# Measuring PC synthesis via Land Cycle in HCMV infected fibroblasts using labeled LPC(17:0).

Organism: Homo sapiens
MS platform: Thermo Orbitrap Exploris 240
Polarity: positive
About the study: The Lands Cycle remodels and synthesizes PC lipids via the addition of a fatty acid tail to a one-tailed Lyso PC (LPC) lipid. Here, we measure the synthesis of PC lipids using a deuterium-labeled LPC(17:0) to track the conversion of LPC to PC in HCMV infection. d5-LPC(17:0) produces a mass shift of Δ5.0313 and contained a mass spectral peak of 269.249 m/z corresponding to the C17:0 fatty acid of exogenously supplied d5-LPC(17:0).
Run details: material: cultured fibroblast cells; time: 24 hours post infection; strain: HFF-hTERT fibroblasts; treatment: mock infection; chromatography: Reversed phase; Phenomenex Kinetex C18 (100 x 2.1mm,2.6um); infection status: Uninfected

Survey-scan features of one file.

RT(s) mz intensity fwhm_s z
479 895.577 5.2e5 8 1
479 763.728 3.4e5 3 1
479 848.615 2.1e5 14 -
479 884.620 1.6e5 5 -
479 684.589 1.4e5 3 -
479 503.356 1.4e5 13 -
479 870.557 1.3e5 4 -
480 523.519 6.6e5 4 1
480 811.100 5.2e5 7 1
480 624.640 3.5e5 4 -
480 872.568 2.3e5 7 -
480 822.125 2.2e5 5 -
480 784.667 4.1e5 4 -
480 831.695 2.7e5 7 1
480 681.622 2.2e5 2 -
480 697.653 1.3e5 14 -
481 816.548 2.3e5 7 -
482 868.557 2.6e5 6 1
482 680.619 2.6e5 9 -
482 730.538 1.5e5 9 -
482 806.567 9.4e5 4 1
482 946.573 2.0e5 7 -
482 736.577 1.6e5 13 -
482 850.675 1.3e5 4 -
482 828.692 1.3e5 4 -
482 813.116 1.2e5 4 -
482 841.579 1.1e5 6 -
483 904.601 2.6e5 11 -
483 756.552 2.4e5 10 -
483 813.546 2.1e5 15 -
483 864.571 2.0e5 6 -
483 828.547 1.9e5 6 -
483 635.544 1.4e5 4 -
483 498.400 9.8e4 9 -
483 569.367 8.2e4 8 -
484 784.621 8.4e5 17 1
484 809.650 4.0e5 6 -
484 574.556 1.8e5 4 -
484 883.618 1.6e5 7 -
484 824.108 1.5e5 5 -
484 897.787 1.5e5 4 -
484 778.654 1.4e5 3 -
484 765.642 1.2e5 7 -
484 866.588 1.1e5 12 -
484 515.413 2.4e5 4 -
484 639.496 1.7e5 7 -
484 550.555 1.5e5 4 -
484 838.558 1.4e5 9 -
484 634.577 1.3e5 4 -
484 694.539 8.7e4 5 -
484 700.254 6.6e4 9 -
485 742.574 6.9e5 11 1
485 634.541 4.0e5 5 -
485 532.439 2.8e5 3 -
485 339.290 1.7e5 6 -
485 744.170 1.5e5 6 -
485 1147.789 1.3e5 4 -
485 602.484 1.2e5 5 -
485 921.592 9.0e4 7 -
485 628.532 8.5e4 5 -
485 640.587 7.6e4 6 -
485 549.488 7.8e5 7 1
485 766.655 3.6e5 4 1
485 718.635 2.3e5 6 -
485 1124.804 2.2e5 4 1
485 764.639 2.2e5 9 -
485 810.634 2.0e5 7 -
485 654.603 2.0e5 6 1
485 669.687 1.9e5 2 -
485 700.635 1.5e5 7 -
485 705.562 1.5e5 6 -
485 626.572 1.4e5 4 -
485 617.513 1.3e5 4 -
485 745.171 1.3e5 5 1
485 274.274 1.3e5 6 -
485 816.125 1.3e5 3 -
485 521.367 1.2e5 11 -
485 763.633 1.2e5 4 -
485 840.574 1.1e5 9 -
485 577.519 9.5e4 6 -
485 464.373 9.1e4 11 -
485 442.295 7.5e4 5 -
486 798.539 3.8e5 11 1
486 590.548 1.9e5 4 -
486 484.384 9.5e4 4 -
487 812.543 3.7e5 31 -
487 704.558 4.0e5 5 -
487 726.541 1.8e5 6 -
487 550.352 1.6e5 11 -
487 832.582 1.0e5 3 -
487 531.272 8.4e4 6 -
488 1150.819 2.7e5 3 1
488 894.573 1.1e5 4 -
488 371.316 8.5e4 4 -
488 757.593 4.7e5 4 -
488 1153.828 4.2e5 3 1
488 960.735 2.9e5 4 1
488 706.574 2.3e5 6 1
488 1172.801 1.8e5 4 1
488 834.524 1.3e5 11 -
